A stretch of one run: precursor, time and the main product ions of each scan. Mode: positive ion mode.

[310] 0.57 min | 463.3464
(57.073,19)
(60.045,177)
(71.089,19)
(81.074,19)
(88.079,999)
(89.061,65)
(121.070,28)
(126.026,28)
(133.088,46)
(165.103,28)
(177.126,19)
(209.127,28)
(227.131,19)
(247.220,19)
(271.158,19)
(291.251,28)
(315.194,79)
(376.271,256)

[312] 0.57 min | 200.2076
(41.039,443)
(43.056,999)
(44.016,76)
(55.055,191)
(56.053,115)
(57.072,761)
(69.072,76)
(70.067,76)
(71.051,319)
(74.062,522)
(79.055,76)
(81.076,76)
(85.104,115)
(88.080,710)
(102.094,813)
(111.071,115)
(116.111,115)
(200.208,589)

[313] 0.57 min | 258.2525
(41.039,107)
(43.055,468)
(44.050,385)
(55.055,143)
(57.072,603)
(58.068,107)
(62.061,250)
(69.071,143)
(71.089,239)
(72.045,601)
(81.074,107)
(83.089,143)
(95.088,290)
(180.181,143)
(200.208,259)
(212.248,392)
(230.255,999)
(240.243,307)

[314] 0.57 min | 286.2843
(43.055,37)
(56.052,11)
(57.071,48)
(58.067,20)
(70.067,14)
(71.087,37)
(72.083,14)
(85.106,18)
(86.062,216)
(88.081,11)
(100.078,391)
(104.074,39)
(118.088,74)
(226.259,52)
(230.262,14)
(242.256,11)
(268.273,999)
(286.286,256)

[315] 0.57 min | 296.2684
(55.057,136)
(57.073,275)
(67.056,494)
(69.071,314)
(71.087,136)
(79.058,150)
(81.071,459)
(83.088,270)
(86.063,168)
(93.072,291)
(95.090,665)
(100.078,214)
(107.089,419)
(109.101,394)
(121.104,561)
(135.119,449)
(268.271,999)
(286.286,187)

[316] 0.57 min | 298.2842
(44.048,215)
(55.055,91)
(57.072,215)
(62.060,999)
(67.055,173)
(69.070,286)
(71.087,113)
(81.071,488)
(83.087,263)
(95.091,368)
(97.108,91)
(107.089,91)
(109.104,269)
(121.102,148)
(123.118,141)
(136.066,91)
(280.278,169)
(298.286,91)

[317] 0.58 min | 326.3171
(43.055,16)
(44.050,282)
(55.056,50)
(57.071,29)
(62.061,999)
(67.056,40)
(69.070,89)
(79.058,16)
(81.071,52)
(83.089,73)
(93.071,60)
(95.087,90)
(97.103,56)
(109.103,43)
(121.102,34)
(135.119,38)
(308.306,60)
(309.289,52)

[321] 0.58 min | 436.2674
(91.057,26)
(93.072,20)
(119.089,999)
(126.026,107)
(135.083,18)
(175.151,12)
(185.138,16)
(215.188,12)
(269.239,14)
(293.233,23)
(311.247,59)
(376.277,493)
(436.266,31)

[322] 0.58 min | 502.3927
(45.034,197)
(57.071,121)
(71.086,325)
(85.101,118)
(89.063,830)
(121.070,245)
(127.152,87)
(133.091,999)
(165.098,498)
(177.119,331)
(209.123,266)
(247.216,321)
(271.161,151)
(291.243,632)
(315.187,76)
(359.218,679)
(376.274,158)
(485.369,262)

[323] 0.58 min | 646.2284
(71.089,102)
(85.106,102)
(89.064,495)
(121.067,102)
(133.089,999)
(165.096,170)
(177.115,339)
(209.125,170)
(247.218,170)
(291.236,624)
(315.199,102)
(359.221,779)
(391.053,402)
(435.075,318)
(479.095,199)
(485.360,332)
(541.143,102)
(629.206,864)

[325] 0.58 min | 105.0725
(40.035,106)
(46.928,106)
(47.898,106)
(48.054,106)
(50.019,106)
(51.020,123)
(57.986,123)
(59.038,106)
(62.070,106)
(62.966,106)
(67.988,106)
(73.978,106)
(77.039,999)
(79.056,247)
(79.929,106)
(85.086,106)
(86.115,106)
(105.072,247)

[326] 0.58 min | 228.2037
(41.039,40)
(55.056,319)
(57.071,35)
(67.055,556)
(69.072,157)
(79.057,86)
(81.073,524)
(83.087,172)
(91.055,45)
(93.071,86)
(95.089,999)
(97.103,59)
(105.072,38)
(107.091,29)
(109.104,280)
(119.091,31)
(123.119,34)
(133.106,34)

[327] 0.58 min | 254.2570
(55.056,207)
(57.072,78)
(58.067,78)
(67.057,527)
(69.071,160)
(70.070,78)
(79.057,104)
(81.071,830)
(83.087,171)
(86.061,189)
(91.059,153)
(93.072,78)
(95.089,999)
(97.103,129)
(100.079,480)
(107.088,78)
(109.101,343)
(254.257,442)

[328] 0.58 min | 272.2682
(43.055,33)
(44.049,13)
(57.073,54)
(58.067,33)
(70.065,25)
(71.085,38)
(72.080,13)
(85.104,21)
(86.062,218)
(100.079,292)
(104.073,24)
(118.088,60)
(212.242,33)
(230.257,16)
(254.257,999)
(272.271,117)

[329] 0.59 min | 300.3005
(43.056,30)
(44.049,86)
(45.036,30)
(57.072,144)
(62.061,753)
(71.088,127)
(75.030,30)
(81.075,45)
(86.063,75)
(95.090,45)
(97.104,60)
(100.080,75)
(104.072,45)
(212.244,60)
(254.255,999)
(272.266,190)
(282.296,45)
(283.274,75)

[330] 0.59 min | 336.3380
(55.058,282)
(57.073,169)
(67.055,316)
(69.071,768)
(71.086,169)
(81.073,999)
(83.087,764)
(91.057,169)
(93.074,169)
(95.087,600)
(97.100,282)
(105.072,226)
(109.103,452)
(111.119,226)
(119.088,169)
(121.104,226)
(133.102,226)
(135.119,226)

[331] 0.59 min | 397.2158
(45.034,24)
(69.034,36)
(70.072,24)
(83.087,24)
(91.054,24)
(95.086,24)
(97.105,24)
(103.056,24)
(105.072,49)
(119.089,999)
(123.084,24)
(133.072,24)
(135.084,24)
(145.108,24)
(171.124,24)
(199.120,24)
(295.205,36)
(380.292,49)

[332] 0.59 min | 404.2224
(69.035,79)
(77.041,14)
(81.035,17)
(83.051,18)
(85.030,23)
(91.042,11)
(93.072,45)
(105.073,999)
(111.049,29)
(119.051,11)
(121.068,421)
(129.059,66)
(147.069,42)

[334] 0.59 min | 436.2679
(69.037,20)
(91.058,25)
(105.075,20)
(107.088,84)
(111.045,25)
(119.088,999)
(126.028,84)
(129.061,32)
(133.068,20)
(135.084,540)
(147.069,25)
(175.155,20)
(269.237,25)
(281.149,25)
(293.238,26)
(302.193,20)
(311.247,42)
(376.274,880)

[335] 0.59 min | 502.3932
(45.033,129)
(57.069,98)
(71.088,300)
(85.104,252)
(87.048,114)
(88.079,108)
(89.061,999)
(121.068,267)
(127.153,102)
(133.088,850)
(165.095,447)
(177.119,329)
(209.119,180)
(247.216,241)
(271.163,90)
(291.241,522)
(359.219,802)
(485.373,228)

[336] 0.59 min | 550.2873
(59.049,10)
(71.090,10)
(89.061,30)
(97.101,10)
(117.090,10)
(119.086,99)
(121.070,10)
(133.089,29)
(135.086,15)
(136.066,999)
(147.075,10)
(165.100,15)
(177.123,15)
(247.218,15)
(291.239,46)
(359.213,53)
(415.227,25)
(485.360,25)

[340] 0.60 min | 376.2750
(57.070,33)
(126.058,8)
(209.137,48)
(218.134,7)
(275.184,25)
(292.213,59)
(293.199,53)
(302.198,98)
(358.260,18)
(376.274,999)

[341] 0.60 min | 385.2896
(55.055,158)
(57.034,162)
(67.056,910)
(77.041,195)
(79.056,954)
(81.071,658)
(91.057,999)
(93.071,821)
(95.087,424)
(105.072,473)
(107.088,334)
(117.073,267)
(119.089,430)
(121.104,178)
(131.090,346)
(133.106,218)
(145.107,216)
(376.274,183)

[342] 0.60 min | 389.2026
(67.055,70)
(77.041,31)
(79.056,99)
(80.061,23)
(81.073,77)
(91.057,167)
(93.072,107)
(95.089,63)
(103.055,26)
(105.072,999)
(106.075,589)
(107.078,146)
(117.073,22)
(119.089,35)
(121.067,29)
(131.088,27)
(147.123,19)
(385.294,48)

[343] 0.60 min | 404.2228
(69.035,70)
(77.039,13)
(81.036,10)
(83.051,20)
(85.031,18)
(93.072,42)
(105.073,999)
(111.046,29)
(119.052,13)
(121.068,439)
(129.059,67)
(147.069,44)

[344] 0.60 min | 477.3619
(60.045,225)
(69.034,56)
(77.041,20)
(79.054,21)
(81.036,12)
(83.050,32)
(85.028,29)
(91.057,12)
(93.071,30)
(99.047,12)
(102.094,134)
(105.073,999)
(111.049,28)
(121.068,681)
(129.061,67)
(147.072,58)
(267.131,28)
(376.274,68)

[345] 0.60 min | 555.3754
(60.046,14)
(102.095,23)
(120.084,79)
(180.107,300)
(376.272,999)

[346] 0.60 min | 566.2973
(105.072,127)
(120.084,214)
(121.070,35)
(163.082,22)
(180.107,999)
(376.272,52)
(387.194,22)

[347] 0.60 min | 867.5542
(180.107,34)
(293.238,17)
(311.252,28)
(385.291,999)
(695.535,20)
(867.554,225)

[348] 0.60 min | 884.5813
(385.288,999)
(867.558,36)

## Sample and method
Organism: Homo sapiens
Acquired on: ABI Sciex 6600 TripleTOF
This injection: genotype: YEATS8 knockdown; material: breast cancer cells; strain: MCF-7; sample source: MCF-7 cell; chromatography: Reversed phase; ACQUITY UPLC BEH Amide (100 x 2.1mm,1.7um)
Title: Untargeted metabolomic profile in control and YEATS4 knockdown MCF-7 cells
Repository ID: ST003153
